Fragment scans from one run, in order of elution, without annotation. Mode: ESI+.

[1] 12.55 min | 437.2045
<pre>
1) 149.0287: 1072
2) 168.0033: 1542
3) 177.0085: 1903
4) 186.0144: 1849
5) 195.0202: 3208
6) 204.0259: 1112
7) 204.9886: 3190
8) 217.0618: 2110
9) 223.0003: 2014
10) 235.0728: 1659
11) 241.0126: 931
12) 242.0788: 807
13) 247.0725: 972
14) 251.0859: 1453
15) 253.0853: 1332
16) 261.0531: 5572
17) 270.1111: 1397
18) 271.0967: 806
19) 279.0647: 3988
20) 279.1169: 3055
21) 280.0687: 717
22) 297.0760: 3185
23) 298.1434: 5412
24) 307.1495: 10000
25) 308.1531: 793
26) 335.1299: 1342
27) 353.1423: 949
28) 409.1973: 1026
</pre>

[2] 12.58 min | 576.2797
<pre>
1) 149.0285: 392
2) 177.0087: 126
3) 186.0135: 139
4) 195.0200: 242
5) 205.0943: 121
6) 214.0457: 152
7) 223.0520: 319
8) 242.0783: 233
9) 251.0843: 486
10) 261.0532: 199
11) 270.1114: 120
12) 279.0651: 141
13) 279.1174: 306
14) 279.1689: 261
15) 298.1438: 129
16) 301.1521: 10000
17) 302.1555: 886
18) 307.1496: 299
19) 427.0867: 157
20) 437.2245: 2039
21) 437.7261: 1047
22) 438.2272: 315
23) 483.1505: 140
24) 539.2152: 172
</pre>

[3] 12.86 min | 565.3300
<pre>
1) 70.0676: 767
2) 81.0727: 682
3) 93.0732: 516
4) 95.0887: 786
5) 107.0888: 644
6) 111.0450: 504
7) 120.0866: 561
8) 121.1051: 670
9) 126.0332: 640
10) 141.0202: 885
11) 147.1223: 507
12) 153.0597: 1460
13) 156.0450: 657
14) 169.0379: 973
15) 170.0606: 1304
16) 185.0493: 866
17) 200.0731: 1372
18) 213.0813: 1292
19) 229.0768: 993
20) 271.1628: 630
21) 287.1580: 581
22) 301.1362: 1247
23) 317.1346: 532
24) 439.2099: 850
25) 479.2434: 4072
26) 480.2519: 942
27) 507.3492: 10000
28) 508.3519: 2500
</pre>

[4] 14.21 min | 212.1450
<pre>
1) 70.0674: 9607
2) 86.0989: 10000
3) 95.0880: 3539
4) 98.0627: 8833
5) 154.0788: 5689
6) 183.1561: 3514
</pre>

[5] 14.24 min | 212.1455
<pre>
1) 70.0673: 5794
2) 81.0725: 1900
3) 86.0990: 10000
4) 95.0882: 2554
5) 98.0629: 7221
6) 114.0939: 2051
7) 138.1314: 3044
8) 154.0788: 5464
9) 183.1552: 3058
</pre>

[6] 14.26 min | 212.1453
<pre>
1) 70.0674: 6336
2) 86.0988: 10000
3) 95.0884: 1672
4) 98.0631: 6275
5) 138.1320: 2429
6) 154.0786: 5045
7) 183.1552: 2848
</pre>

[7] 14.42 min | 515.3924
<pre>
1) 85.1032: 428
2) 112.0314: 10000
3) 121.0371: 1193
4) 131.0054: 710
5) 223.0563: 3386
6) 231.1507: 3047
7) 295.2032: 607
8) 313.2155: 543
9) 350.2689: 9258
10) 350.7699: 3384
11) 351.2723: 849
12) 387.2552: 815
</pre>

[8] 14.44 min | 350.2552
<pre>
1) 81.0724: 875
2) 90.0174: 875
3) 95.0877: 1114
4) 112.0313: 10000
5) 121.0378: 869
6) 131.0059: 5176
7) 149.0168: 1855
8) 223.0554: 2145
9) 231.1500: 9936
10) 295.2047: 2538
11) 313.2148: 2258
12) 331.2257: 1439
13) 335.3035: 1500
</pre>

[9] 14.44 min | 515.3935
<pre>
1) 85.1040: 413
2) 112.0315: 10000
3) 121.0370: 1229
4) 131.0058: 1078
5) 223.0557: 2715
6) 231.1505: 2791
7) 245.1212: 399
8) 295.2049: 721
9) 313.2158: 434
10) 350.2680: 8022
11) 350.7700: 3960
12) 351.2710: 1106
13) 387.2540: 923
</pre>

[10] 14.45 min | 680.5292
<pre>
1) 112.0313: 1373
2) 115.0900: 859
3) 121.0367: 136
4) 223.0560: 541
5) 231.1500: 7695
6) 232.1531: 249
7) 295.2033: 119
8) 350.2692: 8638
9) 350.7709: 3630
10) 351.2720: 1003
11) 351.7729: 172
12) 352.2654: 157
13) 353.2775: 10000
14) 354.2811: 1860
15) 369.3226: 177
16) 387.2538: 370
17) 388.2576: 128
18) 515.4124: 6372
19) 515.9135: 4031
20) 516.4159: 1321
21) 516.9172: 283
22) 517.4122: 177
</pre>

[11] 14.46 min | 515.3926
<pre>
1) 85.1032: 377
2) 112.0313: 10000
3) 121.0367: 1287
4) 131.0056: 1215
5) 223.0560: 3325
6) 231.1494: 3372
7) 295.2050: 982
8) 313.2149: 589
9) 331.2252: 533
10) 350.2685: 8403
11) 350.7707: 3232
12) 351.2718: 1002
13) 387.2549: 936
</pre>

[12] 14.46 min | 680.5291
<pre>
1) 85.1035: 114
2) 95.0877: 111
3) 109.1040: 100
4) 112.0312: 1567
5) 115.0898: 794
6) 223.0554: 420
7) 231.1503: 7466
8) 232.1533: 299
9) 233.1456: 153
10) 240.1563: 103
11) 295.2036: 115
12) 350.2689: 9189
13) 350.7710: 3589
14) 351.2723: 960
15) 351.3103: 247
16) 351.7750: 161
17) 352.2672: 170
18) 353.2777: 10000
19) 354.2807: 2046
20) 369.3218: 220
21) 387.2547: 381
22) 515.4122: 6387
23) 515.9138: 4172
24) 516.4160: 1414
25) 516.9152: 333
26) 517.4152: 187
</pre>

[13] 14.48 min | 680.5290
<pre>
1) 95.0878: 115
2) 112.0313: 1782
3) 115.0900: 919
4) 116.0740: 118
5) 159.0807: 113
6) 223.0554: 559
7) 231.1499: 8589
8) 232.1533: 350
9) 239.2438: 132
10) 240.1538: 125
11) 295.2042: 124
12) 333.3009: 117
13) 350.2688: 10000
14) 350.7706: 4121
15) 351.2717: 1076
16) 351.3122: 364
17) 351.7719: 209
18) 352.2672: 211
19) 352.2974: 231
20) 353.2775: 9062
21) 354.2807: 1652
22) 369.3218: 231
23) 387.2536: 540
24) 515.4114: 4595
25) 515.9133: 3091
26) 516.4148: 1044
27) 516.9150: 275
28) 517.4094: 152
</pre>

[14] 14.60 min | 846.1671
<pre>
1) 231.1493: 183
2) 350.2687: 10000
3) 350.7707: 4148
4) 351.2718: 1188
5) 351.7731: 231
6) 352.2651: 247
7) 353.2765: 204
8) 359.2739: 212
9) 515.4118: 4321
10) 515.9134: 2849
11) 516.4148: 973
12) 516.9152: 230
13) 517.4104: 155
14) 680.5569: 303
15) 681.0565: 187
16) 681.5563: 122
17) 684.0021: 113
</pre>

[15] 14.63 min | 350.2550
<pre>
1) 71.0876: 828
2) 81.0723: 797
3) 85.1042: 1164
4) 95.0881: 1567
5) 109.1041: 715
6) 112.0310: 4138
7) 112.9941: 986
8) 131.0054: 10000
9) 149.0164: 1540
10) 223.0552: 1772
11) 231.1500: 3872
12) 239.2446: 1805
13) 295.2031: 5490
14) 296.2076: 1159
15) 313.2152: 4329
16) 313.2828: 1896
17) 314.2182: 760
18) 314.2859: 766
19) 331.2249: 3460
</pre>

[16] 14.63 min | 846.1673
<pre>
1) 231.1494: 124
2) 350.2687: 10000
3) 350.7704: 4221
4) 351.2722: 1211
5) 351.7729: 222
6) 352.2665: 233
7) 352.7681: 102
8) 359.2741: 217
9) 515.4116: 3730
10) 515.9138: 2534
11) 516.4152: 874
12) 516.9171: 217
13) 517.4142: 109
14) 680.5554: 221
15) 681.0568: 211
16) 681.5608: 105
</pre>

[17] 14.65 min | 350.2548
<pre>
1) 71.0880: 1022
2) 81.0123: 590
3) 85.1049: 1335
4) 95.0884: 1393
5) 98.9782: 992
6) 99.0232: 602
7) 109.1040: 858
8) 112.0319: 3427
9) 112.9938: 1525
10) 131.0057: 10000
11) 149.0171: 2195
12) 223.0562: 1543
13) 231.1499: 3846
14) 239.2439: 1466
15) 295.2041: 6548
16) 296.2063: 1574
17) 313.2159: 5139
18) 313.2835: 2423
19) 314.2191: 709
20) 314.2876: 1040
21) 331.2262: 4305
</pre>

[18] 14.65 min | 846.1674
<pre>
1) 231.1504: 121
2) 350.2688: 10000
3) 350.7707: 4128
4) 351.2715: 1108
5) 351.7727: 194
6) 352.2658: 254
7) 352.7696: 102
8) 359.2736: 215
9) 515.4117: 3652
10) 515.9135: 2379
11) 516.4155: 881
12) 516.9177: 205
13) 517.4120: 135
14) 680.5547: 228
15) 681.0583: 194
16) 681.5570: 102
</pre>

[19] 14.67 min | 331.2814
<pre>
1) 67.0563: 562
2) 69.0718: 479
3) 71.0875: 1954
4) 81.0723: 2456
5) 83.0880: 1787
6) 85.1037: 3108
7) 95.0882: 5757
8) 96.0916: 353
9) 97.1039: 1299
10) 99.1196: 488
11) 109.1044: 3040
12) 110.1084: 226
13) 111.1205: 426
14) 113.1357: 410
15) 123.1204: 1455
16) 125.1359: 392
17) 127.1514: 247
18) 137.1364: 793
19) 139.1521: 274
20) 151.1526: 430
21) 165.1687: 264
22) 221.2332: 654
23) 239.2440: 10000
24) 240.2475: 1809
25) 257.2555: 1207
26) 258.2581: 209
27) 313.2831: 9688
28) 314.2872: 2065
</pre>

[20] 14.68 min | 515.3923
<pre>
1) 71.0874: 256
2) 81.0725: 239
3) 83.0880: 288
4) 85.1039: 543
5) 95.0884: 401
6) 109.1034: 264
7) 112.0312: 2781
8) 121.0365: 212
9) 131.0052: 1318
10) 149.0154: 209
11) 194.1314: 195
12) 223.0555: 2345
13) 231.1497: 3572
14) 240.1562: 408
15) 295.2036: 1680
16) 296.2059: 278
17) 313.2152: 1411
18) 313.2834: 383
19) 314.2190: 262
20) 331.2276: 652
21) 350.2683: 10000
22) 350.7701: 4155
23) 351.2710: 1040
24) 351.7722: 242
25) 352.2680: 188
26) 387.2542: 1619
27) 388.2576: 330
28) 405.2639: 309
</pre>

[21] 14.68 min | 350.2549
<pre>
1) 71.0877: 756
2) 81.0718: 832
3) 83.0882: 928
4) 85.1035: 1021
5) 95.0884: 1903
6) 98.9778: 882
7) 109.1044: 853
8) 112.0311: 4750
9) 112.9942: 1064
10) 131.0055: 10000
11) 149.0166: 3025
12) 223.0544: 2316
13) 231.1503: 4298
14) 239.2440: 2458
15) 295.2033: 7339
16) 296.2077: 1652
17) 313.2149: 5301
18) 313.2843: 3293
19) 314.2171: 958
20) 314.2899: 1113
21) 331.2263: 3826
</pre>

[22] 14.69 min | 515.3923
<pre>
1) 71.0875: 299
2) 81.0725: 183
3) 85.1035: 599
4) 95.0883: 562
5) 112.0311: 2666
6) 121.0365: 184
7) 131.0052: 1378
8) 149.0167: 254
9) 185.1290: 236
10) 223.0558: 2233
11) 231.1501: 3501
12) 239.2442: 254
13) 240.1558: 474
14) 295.2030: 1769
15) 296.2070: 326
16) 313.2147: 1259
17) 313.2825: 374
18) 314.2176: 222
19) 331.2267: 724
20) 350.2684: 10000
21) 350.7698: 4397
22) 351.2717: 1174
23) 351.7743: 207
24) 359.2733: 301
25) 369.2432: 191
26) 387.2541: 1704
27) 388.2572: 396
28) 405.2666: 363
</pre>

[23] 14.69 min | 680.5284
<pre>
1) 115.0897: 209
2) 223.0562: 111
3) 231.1498: 1771
4) 240.1556: 159
5) 295.2035: 166
6) 313.2823: 207
7) 350.2685: 10000
8) 350.7702: 4392
9) 351.2715: 1091
10) 351.7730: 190
11) 352.2654: 166
12) 353.2768: 9219
13) 354.2806: 1797
14) 359.2744: 242
15) 387.2542: 414
16) 515.4118: 4561
17) 515.9135: 3137
18) 516.4146: 952
19) 516.9169: 269
20) 517.4120: 145
</pre>

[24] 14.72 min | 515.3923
<pre>
1) 71.0878: 238
2) 81.0721: 227
3) 85.1032: 545
4) 95.0878: 451
5) 109.1048: 259
6) 112.0311: 2751
7) 121.0375: 208
8) 131.0055: 1309
9) 149.0163: 370
10) 185.1278: 241
11) 194.1295: 154
12) 223.0557: 2179
13) 231.1496: 3442
14) 239.2449: 224
15) 240.1556: 514
16) 295.2033: 1692
17) 296.2071: 352
18) 313.2148: 1208
19) 313.2833: 460
20) 314.2178: 256
21) 331.2268: 629
22) 350.2682: 10000
23) 350.7697: 4004
24) 351.2713: 923
25) 359.2734: 235
26) 387.2537: 1667
27) 388.2570: 288
28) 405.2644: 324
</pre>

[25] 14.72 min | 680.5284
<pre>
1) 115.0898: 185
2) 223.0555: 100
3) 231.1499: 1678
4) 240.1551: 157
5) 295.2047: 123
6) 313.2835: 202
7) 350.2685: 10000
8) 350.7703: 4119
9) 351.2712: 1022
10) 351.7724: 207
11) 352.2679: 182
12) 353.2770: 8652
13) 354.2807: 1675
14) 359.2741: 231
15) 369.2431: 118
16) 387.2545: 377
17) 515.4114: 4465
18) 515.9131: 2852
19) 516.4144: 930
20) 516.9160: 249
21) 517.4117: 136
</pre>

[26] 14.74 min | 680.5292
<pre>
1) 115.0898: 304
2) 223.0562: 149
3) 231.1503: 1758
4) 232.1517: 101
5) 240.1558: 175
6) 295.2039: 145
7) 313.2825: 193
8) 350.2691: 10000
9) 350.7707: 3984
10) 351.2716: 1058
11) 351.3119: 174
12) 351.7728: 212
13) 352.2667: 197
14) 353.2770: 7407
15) 354.2804: 1344
16) 359.2747: 241
17) 369.2442: 111
18) 387.2538: 395
19) 515.4113: 2983
20) 515.9131: 1815
21) 516.4152: 644
22) 516.9131: 164
</pre>

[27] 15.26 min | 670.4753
<pre>
1) 82.9912: 544
2) 137.1362: 475
3) 142.0304: 10000
4) 652.4868: 5391
5) 653.4904: 1866
</pre>

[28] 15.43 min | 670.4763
<pre>
1) 82.9913: 462
2) 95.0882: 488
3) 142.0302: 10000
4) 163.1514: 603
5) 191.1859: 567
6) 634.4800: 656
7) 652.4858: 6318
8) 653.4904: 2625
9) 654.4903: 628
</pre>

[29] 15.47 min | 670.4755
<pre>
1) 83.0506: 426
2) 140.0724: 552
3) 142.0300: 10000
4) 163.1518: 696
5) 181.0320: 1018
6) 191.1836: 432
7) 369.1928: 753
8) 652.4870: 5850
9) 653.4921: 2490
</pre>

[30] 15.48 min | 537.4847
<pre>
1) 81.0723: 975
2) 83.0880: 1083
3) 85.1044: 797
4) 95.0879: 1379
5) 97.0674: 485
6) 97.1039: 1304
7) 107.0890: 722
8) 109.1040: 1145
9) 111.0836: 884
10) 111.1193: 485
11) 121.1048: 1103
12) 125.0991: 846
13) 135.1209: 1770
14) 139.1154: 898
15) 149.1366: 1517
16) 153.1319: 841
17) 163.1521: 724
18) 167.1476: 770
19) 177.1681: 518
20) 185.1605: 576
21) 195.1812: 513
22) 199.1743: 543
23) 213.1907: 511
24) 233.2332: 2798
25) 251.2443: 9243
26) 252.2474: 1605
27) 269.2553: 10000
28) 270.2585: 1423
</pre>

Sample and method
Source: Burkholderia
Instrument: impact
Extract: solid-phase extraction
Medium: LB
Time: 48 h
Strain: Burkholderia cenocepacia J2315 hmgA variant
Genotype: hmgA variant
Project: Burkholderia trimethoprim LB
Keywords: Burkholderia, Trimethoprim
Accession: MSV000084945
